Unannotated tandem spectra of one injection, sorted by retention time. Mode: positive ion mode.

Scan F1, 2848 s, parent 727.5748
(120.9644 17)
(184.0711 20)
(317.1758 16)
(362.9286 16)
(477.2118 16)
(522.5267 16)
(523.4668 18)
(591.4931 28)
(591.6095 17)
(592.5269 22)
(594.5408 26)
(612.8401 16)
(685.4329 99)
(685.5123 18)
(686.4375 100)
(687.4486 16)
(688.4631 18)
(694.4604 16)
(724.4960 26)
(725.5274 19)
(725.5439 16)
(727.5799 36)

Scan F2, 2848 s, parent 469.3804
(197.0985 24)
(216.1464 23)
(265.9533 24)
(281.1622 20)
(313.2677 20)
(351.2440 29)
(392.2898 19)
(401.2966 35)
(401.3459 23)
(402.0060 20)
(402.2904 24)
(402.3609 20)
(403.3174 38)
(405.3059 23)
(424.1752 21)
(425.3033 22)
(452.3659 27)
(454.3558 24)
(466.3396 31)
(467.3050 24)
(467.3664 24)
(469.3822 100)

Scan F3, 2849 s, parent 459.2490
(217.0303 27)
(218.1478 27)
(243.9061 23)
(255.9321 22)
(258.9047 27)
(298.9770 27)
(304.3022 27)
(316.1568 23)
(339.2737 46)
(339.2982 27)
(361.2790 24)
(388.1538 28)
(411.9180 22)
(418.2580 26)
(419.2753 24)
(438.2052 36)
(438.3218 37)
(456.2081 42)
(457.2417 28)
(457.3330 23)
(457.3491 43)
(459.2487 100)

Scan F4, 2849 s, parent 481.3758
(124.9380 82)
(186.1175 65)
(190.1184 53)
(190.1841 56)
(191.1259 56)
(255.1851 100)
(280.2628 62)
(293.2423 57)
(293.2798 65)
(317.2538 85)
(321.1902 68)
(358.2324 51)
(372.1737 53)
(376.7835 71)
(396.9628 53)
(414.4401 71)
(425.9299 56)
(463.2148 56)
(479.2236 71)
(479.2977 59)
(479.4588 53)
(481.3693 72)

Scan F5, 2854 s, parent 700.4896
(63.0575 31)
(67.0489 31)
(101.0184 30)
(120.9665 45)
(137.0597 32)
(175.1507 28)
(184.0732 51)
(226.9469 28)
(300.8843 35)
(339.2988 31)
(427.2344 41)
(427.2805 56)
(427.3175 29)
(502.5265 30)
(532.4131 28)
(561.2913 32)
(633.4780 42)
(643.4210 28)
(669.5081 33)
(676.3958 35)
(698.4777 41)
(700.4874 100)

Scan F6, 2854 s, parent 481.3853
(105.9066 86)
(206.0412 93)
(226.9544 84)
(292.9014 90)
(310.9068 93)
(314.7261 90)
(322.2954 97)
(329.2037 100)
(332.2485 95)
(345.8054 88)
(392.7503 100)
(393.3456 88)
(404.8552 100)
(414.7513 97)
(419.3439 88)
(420.8723 86)
(432.7853 90)
(432.8428 86)
(435.8352 86)
(455.6999 91)
(462.1961 95)
(468.7253 97)

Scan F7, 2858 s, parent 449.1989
(133.1012 42)
(135.0237 40)
(136.9286 81)
(136.9529 47)
(172.9538 39)
(214.8739 40)
(228.9762 40)
(298.9611 40)
(330.1720 41)
(360.1319 41)
(366.7125 43)
(376.0083 43)
(383.1572 44)
(393.3069 42)
(395.1981 41)
(410.2290 40)
(419.1752 45)
(420.1823 50)
(422.3756 46)
(426.3201 59)
(427.3263 71)
(449.1957 100)

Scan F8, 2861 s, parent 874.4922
(62.9977 28)
(272.0092 24)
(288.9644 23)
(367.1948 100)
(368.1908 50)
(385.2083 38)
(437.0615 24)
(503.1951 22)
(532.4324 24)
(595.0925 23)
(636.0893 21)
(717.4422 21)
(722.1956 20)
(785.9413 23)
(787.4634 56)
(788.4673 30)
(793.7818 21)
(810.4510 26)
(852.0634 24)
(863.7933 21)
(871.6832 24)
(874.4865 45)

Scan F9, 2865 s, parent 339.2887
(111.1135 50)
(124.9617 48)
(154.9412 43)
(155.9974 42)
(158.9217 42)
(174.0368 47)
(243.0494 54)
(245.0343 44)
(263.2263 44)
(267.0111 43)
(272.8752 52)
(278.1295 52)
(289.3596 42)
(296.9104 49)
(297.7711 47)
(304.9597 43)
(306.0908 47)
(308.9047 43)
(326.7659 50)
(329.8897 42)
(330.8945 53)
(332.2160 100)

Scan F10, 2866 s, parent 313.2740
(141.8900 35)
(156.9301 35)
(156.9625 43)
(162.0072 35)
(202.9788 44)
(212.9832 46)
(240.9337 37)
(242.9196 39)
(245.8879 35)
(258.8987 39)
(263.9204 38)
(270.9342 43)
(271.1077 51)
(272.1104 36)
(274.0524 37)
(275.2024 36)
(281.9528 40)
(291.3654 35)
(294.9135 100)
(296.9156 40)
(303.6708 75)
(313.2764 76)

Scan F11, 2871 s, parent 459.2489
(116.1153 68)
(136.9356 95)
(136.9528 86)
(161.1304 89)
(210.0481 70)
(230.9319 67)
(259.9912 78)
(302.7260 92)
(326.0657 70)
(341.2947 75)
(360.8467 100)
(381.0179 90)
(381.0722 75)
(392.0182 81)
(393.0307 71)
(394.2321 68)
(398.1364 73)
(405.1820 73)
(416.8664 75)
(420.8524 84)
(424.8350 78)
(443.1390 68)

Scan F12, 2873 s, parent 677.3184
(274.0824 49)
(291.0198 43)
(292.2014 44)
(387.0657 46)
(399.3198 52)
(409.3072 44)
(423.2423 46)
(433.8499 46)
(531.2927 43)
(538.5304 100)
(539.5153 49)
(557.7552 53)
(583.2820 50)
(587.7327 49)
(602.5958 51)
(608.7764 45)
(611.2200 45)
(629.2373 46)
(650.2668 55)
(652.2637 77)
(668.3896 45)
(671.5652 48)

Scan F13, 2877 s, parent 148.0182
(87.9658 39)
(88.9645 38)
(93.8787 18)
(104.9573 23)
(105.0469 28)
(106.9919 22)
(110.0326 13)
(115.9674 36)
(116.9351 42)
(118.9672 27)
(120.0301 37)
(123.9603 26)
(127.9895 34)
(128.0188 21)
(130.0067 100)
(132.0068 24)
(133.9604 29)
(134.9449 27)
(134.9796 65)
(136.9736 21)
(146.1206 29)

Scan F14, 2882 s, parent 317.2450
(100.0715 41)
(136.9334 41)
(140.9584 42)
(152.0639 42)
(163.0035 36)
(175.1141 38)
(180.9455 38)
(191.9734 36)
(232.8970 38)
(259.8692 40)
(260.9185 37)
(265.9369 37)
(267.9120 40)
(274.9058 38)
(284.2380 41)
(288.0961 38)
(290.0773 45)
(296.9279 49)
(298.8703 38)
(300.7122 37)
(314.9345 38)
(317.2464 100)

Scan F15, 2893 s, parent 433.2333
(105.0449 21)
(125.0974 22)
(136.9248 20)
(148.0208 20)
(214.9232 19)
(249.9959 21)
(261.2244 20)
(280.1129 21)
(281.8828 21)
(335.2603 21)
(335.9050 21)
(345.2217 24)
(371.8744 21)
(372.8260 24)
(373.8133 23)
(376.4244 25)
(391.8606 30)
(397.8307 25)
(400.3492 37)
(419.4583 23)
(430.8808 21)
(433.2296 100)

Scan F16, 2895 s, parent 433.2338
(100.9526 27)
(225.0860 32)
(260.0103 31)
(333.3625 35)
(337.2840 37)
(340.0174 40)
(350.8751 31)
(354.8681 30)
(376.3203 30)
(378.8705 32)
(388.8552 35)
(391.8803 28)
(392.8453 29)
(393.2592 36)
(394.2535 30)
(398.8507 39)
(403.8580 30)
(405.0857 29)
(406.2191 35)
(419.1977 32)
(427.6592 28)
(433.2308 100)

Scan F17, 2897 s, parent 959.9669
(195.2159 17)
(231.1584 13)
(239.1993 22)
(564.8257 17)
(573.2640 13)
(584.3000 16)
(589.8550 14)
(652.1819 15)
(671.6934 19)
(679.4716 22)
(737.5909 24)
(789.7413 18)
(828.1965 15)
(865.6869 13)
(879.1894 18)
(894.0802 16)
(906.4540 19)
(908.8922 21)
(912.7749 16)
(957.3533 17)
(957.9716 29)
(959.9632 100)

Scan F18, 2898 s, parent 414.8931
(135.1090 44)
(155.0119 40)
(227.9980 43)
(245.9785 47)
(289.9520 43)
(312.9967 53)
(334.8926 100)
(338.9366 51)
(340.8759 46)
(343.9482 42)
(345.0960 49)
(348.0352 43)
(351.1433 45)
(359.0418 41)
(361.3513 43)
(365.8596 49)
(367.8552 41)
(368.0955 52)
(374.1132 45)
(384.0862 42)
(402.9913 42)
(413.2119 46)

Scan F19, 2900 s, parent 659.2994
(195.9556 22)
(314.0600 20)
(402.1136 21)
(419.3320 21)
(512.9844 29)
(515.3090 21)
(529.7237 21)
(559.9498 21)
(577.2479 36)
(595.2754 48)
(596.2418 21)
(597.2670 21)
(613.2636 58)
(614.2706 37)
(614.7562 23)
(617.2831 33)
(618.2728 25)
(636.2820 100)
(636.3555 21)
(637.2919 26)
(654.3003 28)
(656.2965 26)

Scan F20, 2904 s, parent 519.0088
(173.1356 51)
(176.1180 52)
(186.9945 47)
(193.1653 50)
(270.9800 51)
(314.2043 45)
(319.0907 50)
(406.3110 52)
(418.4853 58)
(426.8451 54)
(441.3433 77)
(445.7963 46)
(451.9766 46)
(461.3672 53)
(469.5007 45)
(473.1196 54)
(475.1748 45)
(478.2834 45)
(481.8995 47)
(498.4893 100)
(499.4966 48)
(507.4927 70)

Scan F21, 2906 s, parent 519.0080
(95.0809 42)
(107.0887 43)
(190.1648 64)
(268.1953 48)
(289.2211 42)
(297.9565 44)
(341.3790 43)
(442.3438 45)
(442.6743 50)
(443.0760 41)
(444.8229 42)
(447.5406 41)
(449.8361 42)
(455.4669 45)
(465.2238 58)
(475.7648 42)
(477.4578 42)
(480.0291 45)
(482.3277 46)
(498.5018 100)
(498.9885 63)
(507.4908 49)

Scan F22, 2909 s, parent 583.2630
(181.0419 43)
(187.0818 46)
(209.9819 41)
(377.0616 46)
(409.8745 44)
(428.8459 48)
(430.4685 51)
(450.7183 43)
(472.3882 62)
(485.8236 56)
(486.5909 51)
(487.9516 57)
(491.1545 43)
(513.4219 44)
(515.2031 50)
(529.2850 44)
(534.1084 42)
(534.5726 42)
(538.8614 42)
(544.1224 42)
(550.6213 45)
(583.2657 100)

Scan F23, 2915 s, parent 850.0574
(349.9188 36)
(365.0008 35)
(372.1738 51)
(479.9597 34)
(507.7516 43)
(579.7624 37)
(729.4167 35)
(736.9653 31)
(761.8846 30)
(782.6390 33)
(786.3649 39)
(787.7484 39)
(789.1833 40)
(804.0556 39)
(807.9508 38)
(808.0056 100)
(809.2513 41)
(813.9360 35)
(819.6046 30)
(828.8040 41)
(833.5506 30)
(850.0465 32)

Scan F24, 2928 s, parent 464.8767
(120.0824 31)
(136.0327 35)
(156.9924 100)
(218.9500 33)
(295.9655 31)
(299.0763 32)
(311.1103 42)
(323.9647 33)
(330.0692 42)
(350.8711 31)
(371.2953 43)
(379.3541 44)
(388.8549 49)
(394.3282 38)
(394.8400 42)
(396.0754 40)
(397.1882 36)
(402.8314 42)
(417.8509 32)
(427.8645 39)
(432.8351 44)
(444.1437 38)

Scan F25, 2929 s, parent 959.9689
(111.9220 2)
(157.0971 10)
(355.6663 18)
(398.9181 15)
(424.4700 17)
(461.8716 11)
(582.6381 18)
(694.7170 14)
(771.3314 17)
(773.9623 20)
(781.6707 12)
(837.5906 10)
(846.6557 18)
(898.3960 13)
(912.0602 12)
(912.5707 11)
(913.0633 22)
(929.5461 15)
(939.9966 5)
(945.6260 10)
(957.9994 8)
(959.9564 100)

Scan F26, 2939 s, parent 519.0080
(221.2156 35)
(270.1199 53)
(356.1614 32)
(359.3469 32)
(373.2944 39)
(414.9256 32)
(426.8452 35)
(439.5086 37)
(451.8287 41)
(457.8165 32)
(460.4837 33)
(460.9105 34)
(461.8074 40)
(467.1513 35)
(480.9791 37)
(493.0374 32)
(498.4909 100)
(507.4643 36)
(507.5085 34)
(508.0154 41)
(508.5982 32)
(509.9926 49)

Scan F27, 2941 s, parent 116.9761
(79.6849 10)
(90.4353 30)
(106.4989 100)
(110.9732 80)
(114.5435 82)

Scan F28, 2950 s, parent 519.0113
(137.1249 27)
(249.1696 24)
(271.2320 41)
(362.8608 29)
(374.8364 24)
(405.8101 25)
(419.2869 27)
(452.4416 38)
(456.7702 28)
(461.4013 27)
(463.7278 34)
(465.2191 25)
(474.0917 32)
(476.1245 27)
(489.4981 30)
(490.0130 32)
(492.8297 23)
(493.3109 37)
(498.4921 100)
(507.4972 42)
(507.9995 36)
(508.5397 37)

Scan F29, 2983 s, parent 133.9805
(88.9795 21)
(90.0991 23)
(97.9584 41)
(106.9673 40)
(115.9671 31)
(116.9696 25)
(124.9762 100)
(126.9771 27)
(133.9805 68)

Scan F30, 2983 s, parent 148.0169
(90.0462 49)
(116.1517 38)
(116.9717 13)
(123.9636 18)
(128.0188 34)
(130.0059 45)
(132.0137 34)
(133.9789 100)
(134.9381 50)
(134.9727 44)
(142.9794 38)
(144.8352 45)

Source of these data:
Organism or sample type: Mus musculus
Instrument: maXis
Material: feces
Data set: Autism MIA mouse model 20140808
